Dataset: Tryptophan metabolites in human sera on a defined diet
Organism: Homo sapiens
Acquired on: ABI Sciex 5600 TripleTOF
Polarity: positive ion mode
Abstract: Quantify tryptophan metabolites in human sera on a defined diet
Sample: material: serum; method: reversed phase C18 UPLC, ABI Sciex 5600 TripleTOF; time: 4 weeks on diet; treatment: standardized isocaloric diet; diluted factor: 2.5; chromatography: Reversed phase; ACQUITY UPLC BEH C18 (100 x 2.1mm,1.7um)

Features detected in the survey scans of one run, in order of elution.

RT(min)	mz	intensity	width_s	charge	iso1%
11.12	161.026	1.7e2	14	-	-
11.16	185.135	2.4e2	23	-	-
11.16	327.114	1.3e2	30	-	-
11.16	251.191	1.2e2	37	-	-
11.16	156.980	1.0e2	28	-	-
11.16	84.050	1.0e2	23	-	-
11.16	205.179	8.0e1	16	-	-
11.16	110.970	7.8e1	21	-	-
11.16	263.154	6.7e1	18	-	-
11.19	278.204	6.5e2	7	-	-
11.19	271.181	6.1e2	16	-	-
11.19	124.097	6.0e2	18	-	-
11.19	253.205	5.6e2	11	-	-
11.19	352.349	5.2e2	11	-	-
11.19	194.135	5.2e2	18	-	-
11.19	130.062	4.9e2	9	-	-
11.19	114.100	4.7e2	9	-	-
11.19	381.323	4.3e2	11	-	-
11.19	163.088	4.3e2	16	-	-
11.19	237.171	4.0e2	18	-	-
11.19	321.207	4.0e2	11	-	-
11.19	143.974	3.8e2	18	-	-
11.19	203.075	3.2e2	11	-	-
11.19	354.297	2.8e2	16	-	-
11.19	330.239	2.7e2	23	-	-
11.19	129.065	2.5e2	18	-	-
11.19	94.072	2.5e2	16	-	-
11.19	156.124	2.3e2	21	-	-
11.19	102.099	2.2e2	16	-	-
11.19	208.965	2.1e2	21	-	-
11.19	367.249	2.1e2	16	-	-
11.19	104.017	2.1e2	23	-	-
11.19	181.138	2.0e2	14	-	-
11.19	287.215	1.9e2	23	-	-
11.19	140.999	1.8e2	21	-	-
11.19	128.980	1.7e2	21	-	-
11.19	97.960	1.6e2	18	-	-
11.19	94.973	1.6e2	25	-	-
11.19	125.997	1.2e2	28	-	-
11.19	170.110	9.6e1	21	-	-
